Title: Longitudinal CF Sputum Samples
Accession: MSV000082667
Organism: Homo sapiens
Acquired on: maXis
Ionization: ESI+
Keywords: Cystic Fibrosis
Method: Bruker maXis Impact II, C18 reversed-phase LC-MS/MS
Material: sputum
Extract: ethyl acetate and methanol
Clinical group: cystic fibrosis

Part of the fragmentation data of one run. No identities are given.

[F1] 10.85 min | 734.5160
• 157.0853 = 21
• 162.0931 = 26
• 175.1358 = 24
• 184.0735 = 999
• 185.0780 = 62
• 221.1049 = 21
• 238.0977 = 34
• 265.1696 = 21
• 370.1935 = 20
• 435.2735 = 21
• 450.2503 = 29
• 516.5259 = 26
• 562.3761 = 35
• 563.3605 = 23
• 603.3345 = 20
• 615.4903 = 26
• 622.3900 = 50
• 649.4965 = 21
• 668.5937 = 41
• 673.5534 = 21
• 678.4512 = 21
• 731.5270 = 35
• 732.4827 = 27
• 732.5479 = 78
• 734.5151 = 512

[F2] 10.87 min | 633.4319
• 101.0731 = 27
• 116.0411 = 24
• 129.0366 = 26
• 165.0904 = 31
• 167.0743 = 23
• 195.0671 = 23
• 196.0654 = 29
• 207.0995 = 26
• 223.0600 = 73
• 235.1310 = 23
• 237.1120 = 29
• 240.0575 = 37
• 241.0637 = 55
• 251.1294 = 84
• 253.1089 = 35
• 298.1381 = 34
• 309.2751 = 32
• 371.2083 = 26
• 409.1818 = 99
• 410.2010 = 57
• 411.1890 = 29
• 420.3160 = 25
• 521.3074 = 460
• 522.3126 = 112
• 523.3128 = 67
• 577.3748 = 24
• 631.4777 = 46
• 633.4310 = 999

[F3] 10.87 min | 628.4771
• 115.0422 = 35
• 125.0254 = 74
• 137.0622 = 49
• 149.0593 = 124
• 167.0365 = 31
• 177.0604 = 79
• 193.0500 = 77
• 195.0671 = 125
• 203.0467 = 36
• 211.0624 = 124
• 221.0460 = 229
• 222.0487 = 73
• 223.0562 = 69
• 225.1105 = 30
• 236.1477 = 34
• 239.0554 = 999
• 240.0580 = 111
• 241.0665 = 41
• 251.1266 = 48
• 282.2526 = 31
• 295.1176 = 134
• 297.1325 = 29
• 313.1360 = 61
• 314.1445 = 31
• 325.1920 = 35
• 351.1823 = 38
• 403.2386 = 33
• 425.2466 = 63

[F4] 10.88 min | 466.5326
• 110.0673 = 79
• 126.1238 = 78
• 151.0349 = 57
• 153.0470 = 51
• 180.0742 = 95
• 193.1966 = 55
• 196.0728 = 51
• 204.0376 = 96
• 235.0845 = 63
• 237.0659 = 81
• 242.2812 = 53
• 243.2900 = 69
• 261.1831 = 81
• 293.1275 = 56
• 466.5345 = 999

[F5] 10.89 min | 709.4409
• 99.0573 = 63
• 146.9947 = 63
• 147.1137 = 70
• 181.1069 = 63
• 184.0745 = 999
• 221.1148 = 53
• 237.1094 = 53
• 288.1339 = 60
• 294.1312 = 72
• 306.1327 = 73
• 312.2292 = 61
• 338.2337 = 59
• 368.2124 = 74
• 386.2109 = 75
• 424.2674 = 60
• 424.2986 = 61
• 482.2828 = 81
• 498.3422 = 67
• 534.3306 = 67
• 554.4048 = 125
• 594.3951 = 185
• 595.4146 = 96
• 628.5201 = 66
• 665.5194 = 59
• 686.5378 = 57
• 706.5193 = 632
• 707.5294 = 413
• 709.4422 = 257

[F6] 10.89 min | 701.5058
• 177.0870 = 35
• 179.0643 = 16
• 184.0735 = 742
• 185.0727 = 33
• 251.0907 = 46
• 264.2692 = 25
• 375.1900 = 25
• 376.1696 = 28
• 459.3197 = 77
• 460.3232 = 29
• 488.3084 = 31
• 589.2897 = 20
• 589.3859 = 116
• 590.3882 = 53
• 617.4349 = 16
• 633.4279 = 17
• 644.3734 = 48
• 645.3622 = 73
• 698.4465 = 72
• 701.5073 = 999

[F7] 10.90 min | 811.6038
• 184.0699 = 335
• 186.0777 = 79
• 281.1038 = 194
• 283.1354 = 103
• 302.1383 = 178
• 316.1539 = 175
• 320.1446 = 288
• 321.1587 = 157
• 323.1129 = 199
• 338.1593 = 480
• 360.1628 = 108
• 362.1566 = 999
• 363.1606 = 234
• 380.1726 = 732
• 381.1735 = 187
• 400.2147 = 78
• 416.2128 = 104
• 418.2155 = 111
• 434.2179 = 83
• 436.2346 = 547
• 437.2318 = 134
• 450.2925 = 151
• 492.2940 = 330
• 493.2946 = 96
• 550.3167 = 85
• 705.5469 = 80
• 807.5620 = 151
• 808.5722 = 110

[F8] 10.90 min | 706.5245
• 184.0733 = 999
• 185.0763 = 107
• 251.0905 = 23
• 265.1773 = 38
• 307.1469 = 25
• 594.3965 = 46
• 702.5156 = 46
• 703.5169 = 69
• 703.5798 = 22
• 704.5139 = 41
• 706.5221 = 218

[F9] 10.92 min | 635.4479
• 179.0692 = 10
• 180.0718 = 13
• 197.1892 = 9
• 241.0684 = 16
• 283.2685 = 31
• 311.2957 = 11
• 360.2604 = 10
• 391.2850 = 12
• 392.1794 = 9
• 393.1846 = 16
• 409.1824 = 25
• 411.1998 = 27
• 449.2551 = 22
• 465.2480 = 12
• 521.3077 = 121
• 522.3118 = 35
• 523.3249 = 149
• 523.3828 = 16
• 524.3281 = 53
• 525.3190 = 19
• 579.3851 = 11
• 580.3798 = 10
• 603.5408 = 9
• 632.5502 = 9
• 633.4327 = 447
• 635.4494 = 999

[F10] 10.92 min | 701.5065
• 104.1043 = 11
• 184.0737 = 491
• 185.0731 = 26
• 197.0731 = 12
• 207.1259 = 14
• 269.0996 = 15
• 306.2086 = 14
• 317.1476 = 12
• 350.2993 = 13
• 356.0710 = 13
• 375.1839 = 13
• 376.2033 = 21
• 459.3165 = 34
• 460.2926 = 12
• 477.2642 = 17
• 487.3124 = 27
• 505.3378 = 22
• 515.3830 = 13
• 571.3634 = 13
• 589.3842 = 65
• 590.3704 = 39
• 635.4516 = 21
• 645.3647 = 20
• 698.4691 = 24
• 699.4346 = 14
• 699.4824 = 18
• 699.5280 = 13
• 701.5060 = 999

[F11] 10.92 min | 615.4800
• 177.0889 = 999
• 178.0918 = 122
• 193.1184 = 524
• 194.1231 = 67
• 195.0612 = 27
• 209.1490 = 22
• 241.0720 = 20
• 265.1770 = 20
• 309.2018 = 210
• 310.2083 = 38
• 325.2316 = 20
• 337.2338 = 328
• 338.2385 = 51
• 353.2655 = 45
• 381.2615 = 33
• 469.3485 = 231
• 470.3577 = 45
• 497.3813 = 55
• 498.3869 = 33
• 613.4553 = 30

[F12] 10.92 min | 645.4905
• 177.0881 = 999
• 178.0923 = 51
• 190.1184 = 20
• 193.1192 = 229
• 194.1207 = 25
• 221.1165 = 21
• 245.1134 = 22
• 249.1476 = 31
• 262.2484 = 55
• 264.2671 = 140
• 265.1760 = 172
• 266.1766 = 37
• 282.2786 = 22
• 286.1457 = 35
• 304.1501 = 35
• 309.2033 = 170
• 310.2039 = 30
• 337.2344 = 267
• 338.2374 = 75
• 378.2278 = 52
• 381.2658 = 27
• 406.2207 = 27
• 409.2828 = 23
• 425.3205 = 39
• 469.3475 = 128
• 470.3526 = 29
• 497.3829 = 34

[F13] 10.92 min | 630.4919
• 149.0603 = 134
• 151.0740 = 86
• 167.0733 = 39
• 169.0492 = 302
• 169.0848 = 111
• 177.0533 = 65
• 179.0730 = 70
• 195.0645 = 336
• 196.0676 = 49
• 197.0821 = 221
• 213.0731 = 43
• 221.0445 = 361
• 222.0447 = 147
• 223.0596 = 392
• 239.0547 = 599
• 240.0543 = 58
• 241.0707 = 999
• 242.0739 = 185
• 243.0746 = 33
• 257.0615 = 45
• 259.0813 = 37
• 295.1205 = 107
• 297.1342 = 255
• 298.1349 = 37
• 313.1295 = 58
• 371.2080 = 86
• 409.1966 = 37
• 521.3181 = 178

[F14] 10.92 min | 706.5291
• 177.0831 = 34
• 184.0731 = 999
• 185.0762 = 46
• 265.1736 = 25
• 418.2465 = 21
• 594.3962 = 117
• 635.4516 = 20
• 702.5102 = 42
• 703.5217 = 100
• 704.5735 = 25
• 706.5261 = 218

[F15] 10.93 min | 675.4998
• 177.0880 = 999
• 178.1048 = 57
• 193.1210 = 293
• 194.1191 = 67
• 207.1348 = 74
• 235.0962 = 52
• 249.1397 = 54
• 265.1777 = 502
• 266.1796 = 52
• 279.1356 = 89
• 282.2214 = 59
• 309.2038 = 222
• 335.1967 = 560
• 337.2308 = 248
• 353.3956 = 62
• 391.2578 = 321
• 447.3176 = 88
• 465.3316 = 216
• 469.3460 = 137
• 497.3758 = 79
• 521.3841 = 166
• 567.3931 = 102
• 574.4868 = 51
• 576.4285 = 72
• 595.4658 = 57
• 672.5384 = 60
• 673.4550 = 60
• 673.5332 = 59

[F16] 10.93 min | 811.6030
• 86.0995 = 72
• 167.0543 = 84
• 184.0745 = 308
• 263.0892 = 85
• 281.1047 = 77
• 283.1197 = 133
• 288.1606 = 88
• 293.1737 = 91
• 298.1445 = 80
• 334.1624 = 114
• 338.1594 = 191
• 342.1295 = 115
• 360.1489 = 134
• 362.1599 = 999
• 363.1575 = 225
• 377.1609 = 76
• 378.1528 = 73
• 379.1641 = 177
• 380.1712 = 846
• 381.1709 = 131
• 419.2410 = 68
• 436.2332 = 374
• 437.2299 = 131
• 492.3006 = 120
• 598.3836 = 76
• 622.4231 = 95
• 678.4834 = 120
• 752.5835 = 103

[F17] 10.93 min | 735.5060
• 125.0076 = 46
• 184.0728 = 966
• 185.0767 = 137
• 189.1639 = 38
• 222.1358 = 38
• 239.0950 = 109
• 263.1297 = 38
• 279.1134 = 43
• 281.1704 = 42
• 289.2022 = 44
• 304.1602 = 47
• 348.1707 = 39
• 352.2210 = 40
• 392.2593 = 50
• 399.1174 = 38
• 409.2797 = 42
• 466.2166 = 44
• 561.3491 = 44
• 563.3705 = 38
• 615.4484 = 42
• 621.3501 = 40
• 622.3895 = 41
• 623.3622 = 50
• 668.6004 = 41
• 673.4519 = 40
• 732.5444 = 148
• 733.4871 = 271
• 735.5024 = 999

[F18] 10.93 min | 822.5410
• 173.1029 = 87
• 184.0748 = 144
• 227.0640 = 83
• 239.1297 = 78
• 247.1073 = 109
• 265.1080 = 161
• 277.1465 = 103
• 283.1188 = 338
• 287.0901 = 113
• 295.1607 = 90
• 323.1120 = 81
• 325.1239 = 99
• 410.1792 = 90
• 465.3847 = 82
• 474.3193 = 81
• 630.3925 = 83
• 635.4584 = 108
• 638.4250 = 85
• 738.5569 = 91
• 754.5577 = 80
• 760.5148 = 92
• 761.5222 = 565
• 761.5865 = 80
• 768.4952 = 104
• 818.5693 = 446
• 819.5236 = 289
• 820.5549 = 567
• 822.5457 = 999

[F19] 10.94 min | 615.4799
• 177.0887 = 999
• 178.0913 = 129
• 179.1051 = 21
• 193.1205 = 405
• 194.1219 = 56
• 197.0818 = 22
• 209.1503 = 33
• 221.1116 = 25
• 237.1493 = 30
• 241.0703 = 21
• 249.1466 = 26
• 265.1760 = 32
• 309.2022 = 260
• 310.2061 = 49
• 325.2381 = 23
• 337.2350 = 468
• 338.2347 = 57
• 353.2681 = 36
• 381.2570 = 28
• 409.2950 = 34
• 469.3492 = 220
• 470.3563 = 47
• 497.3766 = 55
• 498.3869 = 26

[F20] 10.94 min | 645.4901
• 177.0887 = 999
• 178.0904 = 132
• 193.1197 = 285
• 194.1229 = 29
• 252.2701 = 70
• 262.2513 = 109
• 264.2675 = 326
• 265.1782 = 266
• 265.2704 = 54
• 266.1764 = 42
• 280.2641 = 42
• 283.2906 = 29
• 286.1394 = 89
• 286.1697 = 39
• 304.1541 = 55
• 309.2039 = 213
• 310.2049 = 82
• 325.2321 = 29
• 337.2350 = 389
• 338.2356 = 50
• 360.2141 = 56
• 378.2258 = 108
• 397.2935 = 60
• 406.2222 = 63
• 469.3473 = 169
• 470.3543 = 32
• 490.3499 = 39
• 497.3900 = 38

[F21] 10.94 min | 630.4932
• 141.0546 = 27
• 151.0760 = 148
• 167.0694 = 57
• 169.0493 = 202
• 169.0861 = 68
• 170.0508 = 50
• 177.0515 = 36
• 179.0320 = 53
• 179.0690 = 72
• 195.0658 = 225
• 197.0800 = 225
• 213.0774 = 93
• 221.0458 = 409
• 222.0520 = 42
• 223.0595 = 259
• 224.0603 = 34
• 225.0490 = 25
• 239.0545 = 142
• 241.0697 = 999
• 242.0766 = 113
• 259.0805 = 69
• 264.2669 = 28
• 295.1156 = 115
• 296.1185 = 27
• 297.1351 = 234
• 315.1418 = 35
• 369.1881 = 29
• 521.3107 = 110

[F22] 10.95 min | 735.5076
• 159.1153 = 37
• 184.0729 = 999
• 186.0878 = 36
• 220.0709 = 38
• 225.1062 = 39
• 227.1319 = 38
• 237.0726 = 82
• 255.0912 = 73
• 333.1993 = 55
• 350.1591 = 68
• 355.2265 = 37
• 391.2629 = 57
• 409.2606 = 74
• 480.3008 = 46
• 521.3988 = 48
• 564.4066 = 38
• 605.4548 = 42
• 619.3975 = 39
• 622.3869 = 36
• 668.6009 = 137
• 675.4755 = 52
• 711.4372 = 47
• 731.5172 = 51
• 732.5072 = 44
• 732.5510 = 114
• 733.4821 = 458
• 733.5529 = 67
• 735.5063 = 666

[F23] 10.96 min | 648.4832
• 177.0884 = 975
• 178.0914 = 122
• 190.1213 = 468
• 193.1204 = 399
• 245.1168 = 239
• 262.2516 = 320
• 264.2674 = 999
• 265.1755 = 260
• 265.2683 = 240
• 276.1645 = 130
• 280.2610 = 160
• 282.2764 = 193
• 283.2831 = 106
• 286.1448 = 651
• 287.1453 = 158
• 304.1577 = 391
• 309.2056 = 189
• 322.1637 = 185
• 337.2368 = 247
• 360.2162 = 162
• 378.2289 = 928
• 406.2221 = 417
• 407.2242 = 342
• 434.2890 = 152
• 462.2851 = 105
• 469.3515 = 113
• 490.3518 = 137
• 648.4768 = 423

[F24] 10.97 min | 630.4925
• 141.0544 = 63
• 149.0567 = 38
• 151.0755 = 141
• 155.0712 = 55
• 169.0483 = 162
• 169.0879 = 79
• 177.0549 = 42
• 179.0361 = 61
• 179.0694 = 81
• 195.0652 = 171
• 197.0791 = 202
• 211.0585 = 44
• 213.0812 = 47
• 221.0443 = 999
• 222.0459 = 104
• 223.0600 = 438
• 224.0601 = 44
• 239.0530 = 290
• 241.0723 = 804
• 242.0736 = 112
• 243.0752 = 51
• 295.1171 = 145
• 297.1327 = 187
• 298.1336 = 47
• 314.1371 = 51
• 315.1460 = 58
• 409.1837 = 66
• 521.3109 = 240

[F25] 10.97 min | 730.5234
• 95.0875 = 31
• 184.0727 = 686
• 184.1073 = 49
• 205.1064 = 28
• 235.0926 = 30
• 237.0865 = 52
• 239.0898 = 34
• 246.1489 = 52
• 255.0843 = 86
• 261.0739 = 30
• 279.0766 = 26
• 281.0971 = 63
• 281.1414 = 28
• 282.2833 = 25
• 319.1393 = 37
• 340.1931 = 25
• 351.2082 = 28
• 353.1596 = 44
• 356.2797 = 26
• 367.2198 = 27
• 368.2180 = 35
• 391.2623 = 24
• 524.9061 = 32
• 542.3364 = 25
• 618.4033 = 97
• 673.4695 = 34
• 728.5088 = 136
• 730.5204 = 999

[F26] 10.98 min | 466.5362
• 123.0379 = 77
• 125.0798 = 61
• 155.0638 = 55
• 169.0452 = 65
• 205.1193 = 52
• 207.0976 = 62
• 223.1367 = 61
• 256.3022 = 157
• 273.1431 = 65
• 287.1166 = 50
• 293.2119 = 48
• 311.9952 = 56
• 404.1916 = 85
• 464.2619 = 59
• 466.5307 = 999

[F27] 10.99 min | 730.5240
• 146.9803 = 35
• 184.0731 = 358
• 217.0844 = 19
• 237.0728 = 91
• 239.0906 = 60
• 243.0634 = 20
• 247.1507 = 32
• 257.1030 = 21
• 279.0927 = 18
• 281.1023 = 78
• 290.1455 = 18
• 295.1214 = 21
• 297.0993 = 21
• 318.1287 = 20
• 337.1544 = 32
• 354.2238 = 21
• 355.1715 = 28
• 369.2285 = 21
• 407.3003 = 18
• 451.2568 = 21
• 554.4045 = 18
• 616.3828 = 24
• 618.3943 = 91
• 622.3881 = 18
• 670.4518 = 20
• 673.4613 = 31
• 728.5021 = 191
• 730.5210 = 999

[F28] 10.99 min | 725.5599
• 146.9842 = 107
• 203.1811 = 103
• 237.0732 = 114
• 244.1319 = 228
• 246.1490 = 342
• 266.2862 = 135
• 275.1544 = 90
• 279.2651 = 116
• 290.1388 = 388
• 291.1410 = 106
• 292.1500 = 234
• 316.1138 = 99
• 318.1323 = 278
• 318.2530 = 108
• 334.1299 = 101
• 336.1445 = 999
• 337.1478 = 222
• 340.2139 = 129
• 361.2749 = 642
• 362.2824 = 172
• 364.2599 = 160
• 392.2011 = 252
• 542.4883 = 103
• 542.5285 = 88
• 554.4109 = 171
• 555.4216 = 97
• 584.5065 = 110
• 666.4853 = 191

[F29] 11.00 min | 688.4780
• 122.0316 = 67
• 161.1373 = 107
• 177.1295 = 57
• 184.0662 = 97
• 221.1033 = 96
• 221.1337 = 92
• 228.1513 = 60
• 267.1028 = 74
• 278.1369 = 58
• 281.1780 = 78
• 306.1735 = 81
• 308.1569 = 71
• 315.1518 = 71
• 393.2186 = 59
• 410.2196 = 64
• 464.2217 = 77
• 465.2245 = 77
• 499.4273 = 77
• 549.5219 = 64
• 576.3655 = 148
• 577.3466 = 71
• 577.4105 = 62
• 611.4662 = 85
• 668.5294 = 77
• 685.4326 = 71
• 685.5471 = 118
• 686.4717 = 130
• 688.4724 = 999

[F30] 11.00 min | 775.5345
• 109.1017 = 46
• 164.0096 = 49
• 196.1003 = 42
• 200.0908 = 60
• 229.1199 = 43
• 251.1430 = 41
• 267.1414 = 41
• 275.1269 = 46
• 305.2785 = 54
• 322.1363 = 58
• 323.1521 = 64
• 412.2562 = 51
• 432.3011 = 52
• 501.3541 = 41
• 504.3051 = 49
• 505.2878 = 89
• 550.2635 = 47
• 553.3087 = 46
• 597.4843 = 152
• 603.3906 = 48
• 665.4081 = 66
• 721.4811 = 53
• 729.4838 = 121
• 772.5056 = 99
• 772.5338 = 117
• 773.5427 = 224
• 773.6099 = 52
• 775.5371 = 999

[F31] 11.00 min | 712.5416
• 165.0929 = 172
• 205.0451 = 172
• 232.1475 = 169
• 250.1423 = 337
• 266.1431 = 332
• 276.1213 = 171
• 278.1386 = 727
• 279.1418 = 326
• 294.1347 = 231
• 295.1342 = 205
• 312.1449 = 304
• 322.1312 = 828
• 323.1401 = 237
• 335.2125 = 218
• 350.1909 = 304
• 368.1959 = 277
• 369.2220 = 231
• 378.1851 = 243
• 391.2634 = 394
• 392.2714 = 332
• 393.2635 = 180
• 409.2739 = 328
• 411.3453 = 177
• 424.2686 = 999
• 425.2686 = 225
• 442.2836 = 218
• 498.3410 = 354
• 499.3454 = 201

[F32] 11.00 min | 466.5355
• 103.0847 = 75
• 109.0986 = 148
• 127.1161 = 95
• 133.1009 = 70
• 162.0990 = 60
• 181.1153 = 84
• 182.1230 = 51
• 190.0222 = 52
• 203.1049 = 45
• 207.1445 = 90
• 214.2531 = 86
• 228.2652 = 78
• 249.1102 = 69
• 279.1468 = 65
• 355.0932 = 51
• 466.5322 = 999

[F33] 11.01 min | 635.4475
• 311.2886 = 29
• 403.2415 = 29
• 409.1815 = 95
• 521.3096 = 342
• 522.3090 = 137
• 523.3250 = 156
• 524.3223 = 50
• 577.3612 = 47
• 579.3884 = 20
• 633.4323 = 956
• 635.4478 = 999

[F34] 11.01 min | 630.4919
• 149.0592 = 360
• 151.0759 = 62
• 167.0705 = 71
• 169.0480 = 171
• 177.0541 = 185
• 179.0333 = 86
• 193.0491 = 127
• 195.0683 = 447
• 197.0806 = 280
• 211.0564 = 92
• 213.0768 = 69
• 221.0449 = 781
• 222.0596 = 116
• 223.0596 = 216
• 224.0691 = 61
• 239.0546 = 999
• 240.0631 = 134
• 241.0712 = 879
• 242.0725 = 62
• 264.2737 = 81
• 265.2732 = 87
• 295.1182 = 232
• 296.1209 = 125
• 297.1332 = 241
• 351.1758 = 104
• 409.1814 = 168
• 447.2439 = 92
• 521.3087 = 654

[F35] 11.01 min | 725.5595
• 228.0847 = 302
• 237.0778 = 130
• 244.1330 = 260
• 246.1516 = 356
• 272.1210 = 150
• 279.2693 = 124
• 290.1388 = 780
• 291.1433 = 132
• 292.1514 = 211
• 308.1472 = 157
• 318.1327 = 333
• 330.1563 = 152
• 335.1306 = 130
• 336.1448 = 999
• 337.1427 = 155
• 340.2119 = 442
• 361.2713 = 714
• 392.2110 = 407
• 393.2094 = 160
• 512.3600 = 224
• 542.4976 = 180
• 554.4006 = 314
• 555.3959 = 195
• 596.4113 = 123
• 666.4799 = 225
• 666.5280 = 380
• 667.4904 = 133
• 667.5346 = 189

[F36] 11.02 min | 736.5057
• 117.0949 = 56
• 125.0026 = 62
• 184.0743 = 637
• 186.0733 = 53
• 193.0858 = 50
• 195.1004 = 196
• 237.0742 = 140
• 239.0940 = 182
• 245.0997 = 52
• 251.1045 = 64
• 255.0859 = 58
• 257.1024 = 163
• 267.0817 = 52
• 369.2291 = 94
• 451.2480 = 80
• 481.2861 = 52
• 599.5010 = 53
• 622.3923 = 49
• 623.3962 = 84
• 668.6039 = 71
• 673.4704 = 100
• 674.4882 = 56
• 675.4866 = 155
• 676.4844 = 158
• 732.5281 = 144
• 733.4852 = 587
• 734.5092 = 921
• 736.5077 = 999

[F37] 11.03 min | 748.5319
• 120.9672 = 28
• 200.0925 = 32
• 229.0719 = 21
• 321.2063 = 19
• 340.2124 = 25
• 358.2308 = 16
• 361.2711 = 31
• 387.2909 = 43
• 390.2722 = 34
• 424.3489 = 17
• 463.2226 = 39
• 507.2537 = 16
• 554.4045 = 44
• 555.4147 = 36
• 576.3876 = 62
• 605.4866 = 18
• 636.3932 = 49
• 637.4291 = 30
• 666.5366 = 46
• 667.5389 = 26
• 688.5120 = 250
• 689.5161 = 100
• 690.5109 = 48
• 703.4612 = 59
• 704.4658 = 30
• 744.5426 = 26
• 746.5059 = 54
• 748.5316 = 999

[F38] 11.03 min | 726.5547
• 182.0830 = 135
• 211.0595 = 223
• 228.0855 = 262
• 237.0744 = 304
• 239.0945 = 239
• 244.1351 = 138
• 246.1476 = 429
• 255.0875 = 166
• 290.1373 = 710
• 318.1361 = 258
• 336.1453 = 999
• 337.1493 = 250
• 340.2108 = 308
• 354.2234 = 171
• 361.2736 = 533
• 364.2600 = 162
• 392.2082 = 219
• 424.3442 = 143
• 452.3346 = 233
• 470.3448 = 269
• 512.3560 = 222
• 542.4919 = 189
• 543.4911 = 140
• 554.4033 = 290
• 618.3901 = 147
• 666.4882 = 223
• 666.5322 = 288
• 667.5272 = 216

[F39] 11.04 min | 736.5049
• 184.0725 = 551
• 185.0740 = 72
• 193.0851 = 174
• 195.0993 = 96
• 219.0640 = 81
• 221.0798 = 142
• 237.0791 = 72
• 239.0925 = 418
• 240.0915 = 77
• 257.1011 = 247
• 269.1027 = 75
• 293.1698 = 104
• 309.2973 = 61
• 369.2265 = 95
• 451.2348 = 65
• 563.3614 = 105
• 622.3907 = 141
• 623.3773 = 65
• 668.5867 = 69
• 669.5990 = 69
• 673.4642 = 80
• 674.4664 = 161
• 675.4753 = 192
• 678.4686 = 56
• 732.5509 = 79
• 733.4880 = 438
• 734.5113 = 915
• 736.5048 = 999

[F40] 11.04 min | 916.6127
• 117.0918 = 47
• 311.1124 = 70
• 315.1698 = 58
• 323.1462 = 42
• 376.1730 = 50
• 378.1895 = 121
• 379.1880 = 59
• 383.1936 = 47
• 512.2914 = 61
• 575.4313 = 46
• 576.5591 = 42
• 664.4839 = 45
• 723.4738 = 41
• 778.6206 = 41
• 780.5367 = 54
• 856.6696 = 43
• 859.5888 = 43
• 894.0412 = 51
• 913.6315 = 43
• 913.9503 = 61
• 914.2649 = 67
• 914.5992 = 162
• 916.6127 = 999

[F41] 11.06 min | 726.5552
• 169.0480 = 269
• 210.0776 = 278
• 211.0586 = 601
• 228.0877 = 999
• 237.0751 = 570
• 239.0886 = 313
• 246.0953 = 289
• 246.1493 = 486
• 255.0882 = 279
• 290.1400 = 805
• 291.1388 = 240
• 294.1364 = 282
• 316.1153 = 283
• 318.1296 = 509
• 322.2018 = 298
• 336.1471 = 968
• 337.1497 = 345
• 340.2122 = 785
• 358.2213 = 304
• 361.2724 = 638
• 393.2108 = 300
• 442.2847 = 379
• 452.3431 = 575
• 470.3482 = 275
• 512.3529 = 361
• 554.4058 = 569
• 666.5280 = 981
• 667.5378 = 265

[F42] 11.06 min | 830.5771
• 121.0603 = 52
• 235.1463 = 40
• 239.0911 = 51
• 240.0954 = 41
• 250.1179 = 37
• 251.1267 = 40
• 262.1121 = 41
• 280.1281 = 37
• 288.1616 = 72
• 295.1156 = 35
• 297.1295 = 75
• 300.0570 = 76
• 334.1683 = 136
• 335.1701 = 91
• 336.1736 = 36
• 339.1155 = 53
• 347.2126 = 68
• 352.1730 = 44
• 355.0644 = 99
• 359.1888 = 35
• 389.1397 = 42
• 407.2427 = 40
• 478.3224 = 41
• 752.5756 = 55
• 770.5474 = 73
• 770.5754 = 73
• 828.5697 = 167
• 830.5723 = 999

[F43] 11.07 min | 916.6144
• 225.1491 = 42
• 264.2691 = 36
• 383.1727 = 54
• 396.1948 = 38
• 435.2717 = 33
• 443.1836 = 41
• 504.3094 = 45
• 650.2621 = 33
• 705.4239 = 38
• 722.5009 = 40
• 725.5591 = 36
• 780.5517 = 104
• 801.5236 = 36
• 806.5616 = 46
• 846.6490 = 36
• 848.5182 = 34
• 856.6215 = 40
• 912.6511 = 42
• 913.6606 = 67
• 914.5980 = 163
• 916.6192 = 999

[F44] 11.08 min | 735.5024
• 175.0771 = 20
• 184.0742 = 336
• 185.0756 = 60
• 193.0865 = 193
• 221.0827 = 49
• 222.0883 = 27
• 237.0743 = 36
• 239.0915 = 465
• 240.0998 = 68
• 241.1054 = 27
• 255.0865 = 43
• 257.1019 = 252
• 258.1030 = 43
• 369.2337 = 32
• 391.2039 = 39
• 563.3543 = 23
• 621.3701 = 29
• 623.3701 = 21
• 623.4086 = 27
• 624.3701 = 20
• 673.4517 = 24
• 675.4798 = 108
• 676.4860 = 40
• 731.5175 = 54
• 731.5693 = 27
• 732.5315 = 92
• 733.4857 = 280
• 735.5034 = 999

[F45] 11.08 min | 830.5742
• 175.0709 = 21
• 184.0752 = 27
• 251.1525 = 21
• 273.1935 = 22
• 279.1205 = 18
• 288.1634 = 18
• 297.1352 = 63
• 298.1319 = 19
• 299.0647 = 29
• 306.1640 = 27
• 307.1682 = 35
• 334.1645 = 132
• 335.1636 = 65
• 352.1657 = 21
• 353.1774 = 39
• 355.0786 = 29
• 356.0753 = 18
• 394.1909 = 24
• 409.2570 = 23
• 658.4434 = 19
• 718.5931 = 18
• 719.4512 = 24
• 770.5526 = 38
• 770.5914 = 22
• 771.5659 = 22
• 795.7043 = 19
• 828.5553 = 180
• 830.5763 = 999

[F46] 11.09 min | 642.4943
• 97.0655 = 73
• 121.0620 = 48
• 137.0594 = 143
• 149.0590 = 129
• 155.0251 = 70
• 165.0525 = 122
• 171.0109 = 47
• 193.0491 = 409
• 194.0492 = 68
• 202.0672 = 50
• 207.0742 = 70
• 211.0612 = 869
• 212.0652 = 105
• 229.0705 = 999
• 230.0718 = 269
• 264.2733 = 105
• 283.2584 = 50
• 309.2040 = 54
• 312.2915 = 49
• 341.1946 = 53
• 343.2173 = 48
• 351.2448 = 57
• 408.3173 = 56
• 415.2105 = 58
• 425.2091 = 55
• 475.1928 = 48
• 511.2590 = 55
• 639.4230 = 74

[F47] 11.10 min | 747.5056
• 164.0067 = 163
• 181.0898 = 70
• 184.0746 = 99
• 205.0838 = 107
• 223.1000 = 109
• 251.0917 = 288
• 253.1942 = 78
• 269.1005 = 135
• 361.2744 = 168
• 387.2850 = 71
• 390.2835 = 66
• 463.2205 = 173
• 575.3677 = 78
• 605.4908 = 170
• 606.4969 = 69
• 607.5004 = 72
• 635.3719 = 94
• 636.4130 = 76
• 687.4883 = 226
• 688.5268 = 267
• 689.5305 = 121
• 695.6587 = 73
• 703.4648 = 127
• 704.4770 = 152
• 704.9069 = 68
• 744.5308 = 122
• 745.5609 = 255
• 747.5047 = 999

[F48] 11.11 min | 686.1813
• 141.1573 = 88
• 149.0423 = 102
• 156.0654 = 95
• 181.0989 = 92
• 184.0583 = 96
• 207.0367 = 100
• 207.0596 = 107
• 223.0658 = 312
• 225.0473 = 220
• 226.0442 = 260
• 231.1041 = 112
• 249.1205 = 106
• 277.1075 = 318
• 281.0527 = 130
• 285.0133 = 129
• 295.1172 = 340
• 296.1105 = 117
• 299.0607 = 426
• 301.0500 = 137
• 313.1257 = 143
• 355.0721 = 999
• 356.0661 = 322
• 357.0631 = 111
• 359.0204 = 95
• 429.0947 = 90
• 577.3748 = 93
• 617.0000 = 92
• 684.4452 = 92

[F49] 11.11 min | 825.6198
• 217.1109 = 50
• 260.1547 = 47
• 271.1578 = 45
• 288.1572 = 49
• 306.1719 = 127
• 307.1681 = 46
• 316.1812 = 70
• 329.2063 = 68
• 332.1535 = 129
• 334.1663 = 999
• 335.1652 = 193
• 336.1704 = 68
• 339.2194 = 49
• 350.1602 = 236
• 352.1739 = 474
• 353.1821 = 88
• 394.1830 = 55
• 446.2937 = 69
• 462.2817 = 97
• 464.2966 = 181
• 465.3069 = 44
• 469.2774 = 52
• 480.3213 = 48
• 519.3246 = 44
• 636.4470 = 61
• 754.5469 = 55
• 822.5479 = 129
• 823.5817 = 203

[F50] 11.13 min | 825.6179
• 146.9796 = 74
• 181.1176 = 63
• 239.1296 = 72
• 247.0973 = 85
• 265.1022 = 72
• 282.2908 = 68
• 283.1155 = 303
• 288.1570 = 62
• 301.1613 = 64
• 306.1705 = 201
• 332.1501 = 146
• 334.1650 = 999
• 335.1707 = 111
• 350.1680 = 121
• 352.1771 = 510
• 353.1841 = 129
• 392.1693 = 102
• 425.2063 = 66
• 462.2917 = 87
• 464.3023 = 69
• 465.3023 = 72
• 524.3118 = 98
• 636.4525 = 66
• 754.5361 = 74
• 768.5138 = 156
• 821.5375 = 93
• 822.5441 = 197
• 823.5626 = 145

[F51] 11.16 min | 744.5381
• 97.1039 = 46
• 120.9645 = 62
• 164.0095 = 160
• 184.0745 = 40
• 205.0863 = 38
• 239.1315 = 49
• 251.0904 = 72
• 252.0966 = 57
• 305.2107 = 39
• 308.1504 = 70
• 309.1529 = 71
• 381.2303 = 56
• 383.2658 = 57
• 391.2668 = 38
• 400.2535 = 41
• 424.3609 = 39
• 463.2161 = 44
• 580.3644 = 53
• 601.5090 = 55
• 605.4944 = 65
• 606.4851 = 45
• 632.4087 = 137
• 633.4097 = 66
• 687.4911 = 43
• 703.4652 = 83
• 704.4875 = 66
• 742.5161 = 139
• 744.5364 = 999
